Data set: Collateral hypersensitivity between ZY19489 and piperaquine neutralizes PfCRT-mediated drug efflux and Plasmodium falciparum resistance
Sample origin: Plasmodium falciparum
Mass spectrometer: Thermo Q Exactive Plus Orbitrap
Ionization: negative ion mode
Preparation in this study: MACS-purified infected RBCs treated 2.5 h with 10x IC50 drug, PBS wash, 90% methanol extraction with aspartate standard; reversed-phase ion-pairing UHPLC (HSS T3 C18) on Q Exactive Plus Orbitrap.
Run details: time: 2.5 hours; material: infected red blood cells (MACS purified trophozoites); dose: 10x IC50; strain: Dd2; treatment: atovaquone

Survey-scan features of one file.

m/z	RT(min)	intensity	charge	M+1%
180.067	2.93	3.1e6	1	10
135.031	3.03	1.1e6	-	-
135.031	3.09	4.1e6	1	6
87.045	3.10	4.1e6	-	-
87.045	3.17	3.7e6	-	-
87.045	3.35	3.6e6	-	-
87.045	3.40	3.4e6	-	-
146.046	3.47	2.4e6	-	-
146.046	3.58	3.7e7	1	6
87.045	3.62	2.9e6	-	-
146.046	3.63	4.6e7	1	0
147.049	3.63	2.7e6	1	2
128.035	3.63	8.9e5	1	7
146.046	3.67	4.4e7	1	0
315.081	3.68	9.3e5	-	-
87.045	3.70	3.2e6	-	-
146.046	3.72	2.5e7	-	-
87.045	3.81	3.6e6	-	-
87.045	3.83	3.9e6	-	-
87.045	3.87	3.7e6	-	-
229.083	3.97	1.2e6	1	10
132.030	4.01	1.2e6	-	-
243.099	4.03	8.5e5	1	11
87.045	4.07	3.6e6	-	-
132.030	4.09	5.5e6	-	-
87.045	4.09	3.2e6	-	-
87.045	4.13	3.0e6	-	-
132.030	4.15	6.7e6	1	4
137.041	4.15	8.9e5	-	-
87.045	4.20	3.0e6	-	-
87.045	4.22	3.4e6	-	-
87.045	4.28	3.6e6	-	-
87.045	4.32	3.5e6	-	-
141.017	4.41	7.4e5	-	-
87.045	4.48	3.3e6	-	-
87.045	4.60	3.7e6	-	-
87.045	4.76	3.4e6	-	-
87.045	4.86	2.9e6	-	-
87.045	4.92	3.3e6	-	-
87.045	4.99	3.5e6	-	-
195.051	5.51	2.0e6	1	7
425.081	5.52	9.5e5	1	13
226.145	5.81	8.5e5	-	-
87.045	6.06	2.8e6	-	-
87.045	6.22	3.2e6	-	-
164.072	6.31	1.3e6	-	-
164.072	6.36	3.8e6	1	10
87.045	6.45	2.6e6	-	-
141.017	6.51	1.1e6	-	-
87.045	6.54	2.7e6	-	-
141.017	6.78	1.3e6	-	-
141.017	6.84	1.2e6	-	-
87.045	6.88	2.2e6	-	-
141.017	6.93	1.4e6	-	-
141.017	7.02	1.2e6	-	-
445.053	7.04	2.9e6	1	12
141.017	7.06	1.6e6	-	-
141.017	7.12	1.5e6	1	5
96.970	7.12	1.0e6	-	-
96.970	7.16	1.0e7	-	-
96.970	7.19	2.3e7	-	-
87.045	7.19	1.9e6	-	-
196.895	7.20	1.2e6	-	-
96.970	7.21	3.8e7	-	-
96.970	7.22	3.6e7	-	-
96.970	7.23	4.0e7	-	-
96.970	7.24	6.0e7	-	-
96.970	7.25	6.6e7	-	-
96.970	7.27	6.6e7	-	-
96.970	7.29	9.1e7	1	0
194.946	7.29	8.1e7	1	0
292.923	7.29	4.3e7	1	0
390.901	7.29	1.2e7	1	1
488.877	7.29	4.0e6	-	-
586.854	7.29	1.9e6	1	2
87.045	7.31	2.3e6	-	-
176.936	7.32	2.1e7	-	-
116.929	7.32	9.6e5	-	-
140.977	7.32	1.1e6	-	-
96.970	7.38	5.7e7	-	-
172.098	7.38	1.1e6	1	9
87.045	7.40	1.8e6	-	-
196.895	7.41	8.2e5	-	-
87.045	7.44	2.7e6	-	-
259.022	7.47	3.9e6	1	7
357.000	7.47	1.0e6	1	6
89.024	7.49	1.5e6	1	3
141.017	7.51	1.4e6	1	5
96.970	7.52	5.8e6	-	-
89.024	7.52	1.5e6	1	3
153.016	7.54	8.1e5	-	-
87.045	7.56	2.1e6	-	-
134.895	7.58	1.4e6	-	-
132.946	7.60	1.8e6	-	-
177.040	7.60	9.2e5	1	6
289.033	7.65	2.0e6	1	8
146.046	7.66	1.6e6	1	5
256.161	7.76	1.6e6	1	14
200.098	7.77	2.8e6	1	9
226.145	7.78	7.3e5	-	-
89.024	7.82	4.1e7	1	0
157.025	7.82	3.3e6	1	6
113.036	7.82	7.3e5	1	4
197.808	7.83	2.2e6	-	-
90.028	7.83	1.8e6	-	-
195.811	7.83	1.7e6	-	-
199.805	7.83	1.0e6	1	3
89.024	7.84	4.6e7	1	0
137.023	7.84	4.0e6	1	3
87.045	7.84	1.9e6	-	-
136.026	7.84	1.0e6	1	4
187.042	7.85	4.6e6	1	7
186.046	7.85	1.2e6	-	-
89.024	7.86	5.5e7	-	-
135.027	7.86	2.2e6	1	3
115.021	7.86	1.8e6	1	3
171.006	7.87	4.9e6	1	3
128.035	7.90	2.1e6	-	-
199.038	7.90	7.7e5	1	5
128.035	7.94	4.6e6	1	7
144.030	7.95	9.8e5	1	6
87.045	8.04	2.3e6	-	-
141.017	8.06	1.8e6	-	-
87.045	8.08	2.4e6	-	-
89.024	8.11	4.7e6	-	-
141.017	8.11	2.1e6	-	-
153.016	8.11	8.4e5	-	-
87.045	8.19	2.5e6	-	-
87.045	8.23	2.5e6	-	-
89.024	8.33	3.1e6	-	-
89.024	8.38	3.2e6	-	-
87.045	8.38	2.7e6	-	-
87.045	8.45	2.7e6	-	-
141.017	8.45	2.6e6	-	-
141.017	8.49	2.8e6	-	-
89.024	8.53	2.6e6	-	-
141.017	8.54	2.7e6	-	-
203.083	8.56	1.2e6	1	12
89.024	8.60	2.5e6	-	-
306.077	8.63	5.9e6	1	12
87.045	8.65	2.9e6	-	-
89.024	8.65	2.4e6	-	-
141.017	8.68	2.6e6	-	-
87.045	8.70	2.8e6	-	-
141.017	8.74	2.8e6	-	-
87.045	8.79	3.3e6	-	-
141.017	8.79	2.9e6	-	-
155.071	8.79	1.2e6	-	-
218.140	8.79	8.1e5	-	-
157.087	8.79	7.7e5	-	-
121.030	8.80	7.3e5	-	-
159.103	8.81	1.2e6	-	-
87.045	8.92	3.0e6	-	-
141.017	8.99	3.0e6	-	-
89.024	8.99	2.0e6	-	-
87.045	9.00	3.2e6	-	-
89.024	9.01	1.3e6	-	-
87.045	9.10	3.3e6	-	-
141.017	9.17	3.1e6	-	-
87.045	9.28	3.0e6	-	-
146.966	9.28	1.3e6	-	-
326.193	9.32	9.7e5	1	13
87.045	9.34	3.3e6	-	-
89.024	9.40	1.5e6	-	-
141.017	9.44	3.0e6	-	-
89.024	9.44	1.6e6	-	-
103.040	9.44	9.0e5	1	4
89.024	9.49	1.5e6	-	-
141.017	9.63	1.2e6	-	-
141.017	9.78	1.3e6	-	-
662.103	9.90	6.8e6	1	24
141.017	10.19	1.3e6	-	-
141.017	10.40	1.4e6	-	-
141.017	10.55	1.5e6	-	-
214.182	10.55	8.1e5	-	-
214.182	10.73	8.8e5	-	-
141.017	10.85	1.6e6	-	-
214.182	10.85	9.5e5	-	-
159.103	10.85	9.2e5	-	-
159.103	11.02	9.2e5	-	-
214.182	11.03	9.4e5	-	-
323.029	11.14	1.6e6	1	10
141.017	11.24	1.6e6	-	-
141.017	11.27	1.6e6	-	-
141.017	11.36	1.7e6	-	-
233.103	11.43	9.6e5	-	-
347.040	11.45	4.3e6	1	12
362.051	11.45	1.5e6	1	11
159.103	11.49	9.3e5	-	-
214.182	11.49	7.9e5	-	-
218.140	11.50	8.0e5	-	-
233.103	11.51	1.3e6	-	-
155.072	11.54	8.4e5	-	-
141.017	11.57	1.7e6	-	-
233.103	11.61	1.4e6	-	-
155.072	11.61	8.0e5	-	-
141.017	11.66	1.6e6	-	-
218.140	11.66	8.6e5	-	-
159.103	11.77	1.0e6	-	-
155.072	11.78	8.5e5	-	-
